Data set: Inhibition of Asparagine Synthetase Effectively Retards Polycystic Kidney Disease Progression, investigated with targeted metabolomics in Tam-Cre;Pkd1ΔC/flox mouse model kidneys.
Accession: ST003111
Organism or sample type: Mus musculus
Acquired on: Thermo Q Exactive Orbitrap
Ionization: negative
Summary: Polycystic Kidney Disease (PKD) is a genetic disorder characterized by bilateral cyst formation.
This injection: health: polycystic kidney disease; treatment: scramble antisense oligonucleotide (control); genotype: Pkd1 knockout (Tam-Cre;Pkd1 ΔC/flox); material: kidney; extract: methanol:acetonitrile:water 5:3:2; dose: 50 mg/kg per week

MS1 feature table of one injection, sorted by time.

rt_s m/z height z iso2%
238 276.820 5.7e4 - -
239 80.917 4.5e5 - -
239 338.795 2.3e5 - -
239 340.796 3.0e5 - -
240 316.779 6.3e5 1 9
240 394.756 8.7e4 - -
241 114.934 3.0e5 - -
241 94.981 5.2e5 - -
241 334.797 1.9e5 - -
242 106.041 2.8e5 - -
242 151.040 1.1e5 - -
242 78.919 4.3e5 - -
243 221.121 3.2e5 - -
243 115.051 1.9e5 - -
244 98.025 1.2e5 - -
244 158.893 8.9e4 - -
244 117.929 5.4e5 - -
246 106.041 3.8e5 - -
247 195.906 4.9e5 - -
247 115.051 1.7e5 - -
248 106.041 3.3e5 - -
248 178.903 7.8e4 - -
248 244.875 5.8e4 - -
248 98.025 1.4e5 - -
248 100.986 9.4e4 - -
248 228.932 6.7e4 - -
248 352.945 6.9e4 - -
248 376.907 5.9e4 - -
249 176.984 8.5e4 - -
249 392.938 5.7e4 - -
249 127.001 5.6e5 1 -
249 99.006 3.5e5 - -
249 204.971 1.8e5 - -
249 181.009 1.3e5 - -
249 84.991 1.2e5 - -
249 246.981 1.1e5 - -
249 270.942 1.0e5 - -
249 310.935 8.5e4 - -
249 286.974 8.3e4 - -
249 121.030 7.6e4 - -
249 162.960 8.7e4 - -
249 142.020 8.3e4 - -
250 68.014 1.6e5 - -
250 92.025 6.2e4 - -
250 98.025 1.4e5 - -
251 221.121 1.6e5 - -
251 106.041 3.8e5 - -
252 113.036 7.5e4 - -
252 98.025 1.6e5 - -
253 99.006 2.0e5 - -
253 92.025 7.3e4 - -
254 121.030 7.6e4 - -
254 78.919 4.0e5 - -
255 106.041 3.5e5 1 -
255 121.030 8.0e4 - -
256 117.929 3.8e5 - -
256 134.895 3.5e5 - -
256 121.030 8.2e4 - -
257 78.919 4.2e5 - -
257 109.041 2.3e5 - -
257 91.030 1.1e5 1 -
257 164.896 8.3e4 - -
258 98.025 2.1e5 - -
259 68.014 2.8e5 - -
259 75.009 1.3e5 - -
259 122.036 6.2e4 - -
260 121.030 8.2e4 - -
260 78.919 4.1e5 - -
261 92.025 1.1e5 - -
261 75.009 1.7e5 - -
261 120.032 1.4e5 - -
262 134.895 3.3e5 - -
262 68.014 3.1e5 - -
262 86.025 1.5e5 - -
263 122.036 5.8e4 - -
263 117.929 3.4e5 - -
263 106.041 2.8e5 - -
263 107.025 6.3e4 - -
263 94.981 3.2e5 - -
263 120.032 1.4e5 1 -
264 78.919 4.2e5 - -
264 124.052 9.2e4 - -
264 68.014 2.9e5 - -
264 98.025 2.4e5 - -
264 86.025 1.5e5 - -
264 113.036 1.2e5 - -
265 134.895 3.3e5 - -
265 75.009 1.9e5 - -
265 121.030 8.4e4 - -
266 120.032 1.3e5 - -
267 122.036 6.5e4 - -
267 106.041 2.3e5 - -
267 78.919 4.3e5 - -
267 68.014 3.1e5 - -
267 86.025 1.8e5 - -
267 92.025 1.2e5 - -
267 125.036 5.7e4 - -
268 117.929 3.4e5 - -
268 136.892 1.0e5 - -
268 151.040 1.2e5 - -
268 113.036 1.4e5 - -
269 78.919 4.0e5 - -
269 117.929 3.1e5 - -
269 72.009 1.3e5 - -
271 109.041 1.9e5 - -
271 121.030 8.5e4 - -
271 75.009 2.9e5 - -
271 78.919 4.0e5 - -
272 172.958 8.8e4 - -
273 121.030 8.5e4 - -
274 134.895 2.3e5 - -
274 106.041 1.8e5 - -
275 68.014 3.1e5 - -
275 127.001 2.5e5 - -
275 78.919 4.2e5 - -
275 97.041 2.2e5 - -
276 106.041 1.7e5 - -
276 134.895 3.5e5 - -
277 72.009 1.5e5 - -
279 98.025 3.2e5 - -
279 106.041 1.6e5 - -
279 124.052 6.3e4 - -
279 134.895 3.0e5 - -
280 121.030 8.6e4 - -
280 78.919 4.3e5 - -
280 72.009 1.5e5 - -
280 92.025 1.1e5 - -
281 85.004 1.4e5 - -
282 134.895 3.4e5 - -
282 106.041 1.2e5 - -
282 74.025 3.4e5 - -
284 127.001 2.5e5 - -
285 121.030 8.6e4 - -
285 126.965 4.9e5 - -
286 72.009 1.6e5 - -
287 134.895 3.3e5 - -
287 74.025 3.3e5 - -
288 78.919 4.3e5 - -
288 116.035 1.1e5 - -
289 92.025 1.0e5 - -
289 75.009 3.8e5 - -
289 97.041 1.9e5 - -
289 121.030 9.1e4 - -
291 134.895 3.1e5 - -
291 78.919 4.1e5 - -
293 74.025 3.5e5 - -
293 72.009 1.7e5 - -
293 75.009 3.4e5 - -
293 117.929 2.7e5 - -
293 94.981 2.4e5 - -
294 78.919 3.9e5 - -
295 78.919 4.1e5 - -
295 121.030 8.8e4 - -
295 85.004 1.5e5 - -
295 68.014 3.0e5 - -
295 72.009 1.7e5 - -
296 121.030 8.1e4 - -
297 68.014 2.8e5 - -
297 134.895 3.2e5 - -
298 72.009 1.7e5 - -
298 74.025 3.4e5 - -
298 94.981 2.2e5 - -
299 115.076 7.5e4 - -
299 121.030 9.5e4 - -
